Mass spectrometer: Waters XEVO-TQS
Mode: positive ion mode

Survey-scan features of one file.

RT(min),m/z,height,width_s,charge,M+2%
0.37,176.794,4.7e6,19,-,-
0.37,143.832,3.9e6,19,-,-
0.42,164.057,4.4e6,16,-,-
0.42,158.361,3.8e6,16,-,-
0.42,163.993,3.7e6,19,-,-
0.42,143.960,3.6e6,19,-,-
0.74,158.937,4.9e6,66,-,-
0.74,228.958,4.8e6,25,-,-
0.74,253.216,4.5e6,25,-,-
0.79,198.364,5.7e6,38,-,-
0.79,278.882,4.7e6,32,-,-
0.79,368.041,4.5e6,25,-,-
0.84,346.088,5.5e6,35,-,-
0.84,165.913,4.9e6,70,-,-
0.90,121.942,5.7e6,41,-,-
0.90,136.279,4.9e6,28,-,-
0.90,345.704,4.8e6,28,-,-
1.05,156.825,5.6e6,16,-,-
1.05,174.554,4.8e6,35,-,-
1.05,164.505,3.9e6,22,-,-
1.11,311.589,5.6e6,38,-,-
1.11,165.593,3.2e6,13,-,-
1.16,232.735,5.5e6,35,-,-
1.16,176.922,4.1e6,47,-,-
1.16,336.679,3.6e6,19,-,-
1.21,186.651,5.6e6,13,-,-
1.21,146.456,5.6e6,47,-,-
1.21,140.375,5.4e6,54,-,-
1.21,144.408,4.7e6,35,-,-
1.21,252.768,4.4e6,22,-,-
1.21,211.293,4.3e6,28,-,-
1.21,183.323,4.1e6,19,-,-
1.21,204.060,4.0e6,19,-,-
1.21,158.617,3.9e6,19,-,-
1.21,336.807,3.5e6,19,-,-
1.27,232.863,5.4e6,44,-,-
1.27,187.163,4.7e6,19,-,-
1.27,232.671,4.7e6,25,-,-
1.27,233.119,4.7e6,19,-,-
1.27,202.652,4.3e6,22,-,-
1.27,203.740,4.0e6,19,-,-
1.27,203.676,3.9e6,28,-,-
1.27,154.776,3.7e6,16,-,-
1.27,166.169,3.5e6,22,-,-
1.32,336.871,5.5e6,63,-,-
1.32,202.972,5.3e6,38,-,-
1.32,252.832,5.3e6,38,-,-
1.32,211.613,5.0e6,16,-,-
1.32,203.868,4.9e6,25,-,-
1.32,309.605,4.6e6,41,-,-
1.32,201.372,4.3e6,25,-,-
1.32,211.677,4.1e6,28,-,-
1.32,154.648,3.8e6,19,-,-
1.32,177.050,3.4e6,16,-,-
1.37,233.055,5.7e6,44,-,-
1.37,158.361,4.9e6,44,-,-
1.37,149.848,4.5e6,22,-,-
1.37,121.878,4.4e6,22,-,-
1.37,158.873,4.3e6,28,-,-
1.37,203.036,4.3e6,25,-,-
1.37,176.794,3.8e6,47,-,-
1.37,139.351,3.4e6,28,-,-
1.42,232.991,5.5e6,32,-,-
1.42,368.105,5.3e6,28,-,-
1.42,368.169,5.3e6,41,-,-
1.42,309.797,4.6e6,35,-,-
1.42,232.927,4.4e6,38,-,-
1.42,278.882,4.1e6,16,-,-
1.48,309.861,5.5e6,32,-,-
1.48,367.849,5.4e6,28,-,-
1.48,309.989,5.3e6,35,-,-
1.48,310.117,4.9e6,38,-,-
1.48,361.577,4.8e6,38,-,-
1.48,361.513,4.8e6,57,-,-
1.48,201.436,3.7e6,19,-,-
1.48,368.617,3.6e6,28,-,-
1.53,226.206,5.7e6,19,-,-
1.53,226.014,5.7e6,35,-,-
1.53,156.761,5.4e6,22,-,-
1.53,346.024,5.4e6,32,-,-
1.53,333.735,5.4e6,28,-,-
1.53,143.896,5.2e6,35,-,-
1.53,163.673,5.2e6,149,-,-
1.53,143.063,4.7e6,32,-,-
1.53,226.142,4.6e6,35,-,-
1.53,333.799,4.6e6,32,-,-
1.53,336.935,4.6e6,54,-,-
1.53,159.001,4.6e6,51,-,-
1.53,159.449,4.4e6,35,-,-
1.53,345.768,4.4e6,28,-,-
1.53,143.960,3.9e6,47,-,-
1.53,225.694,3.8e6,16,-,-
1.58,307.237,5.7e6,60,-,-
1.58,368.041,5.4e6,19,-,-
1.58,225.822,5.2e6,25,-,-
1.58,384.811,4.4e6,41,-,-
1.58,331.559,4.4e6,28,-,-
1.58,345.960,4.2e6,32,-,-
1.58,143.832,4.1e6,44,-,-
1.58,165.849,3.8e6,28,-,-
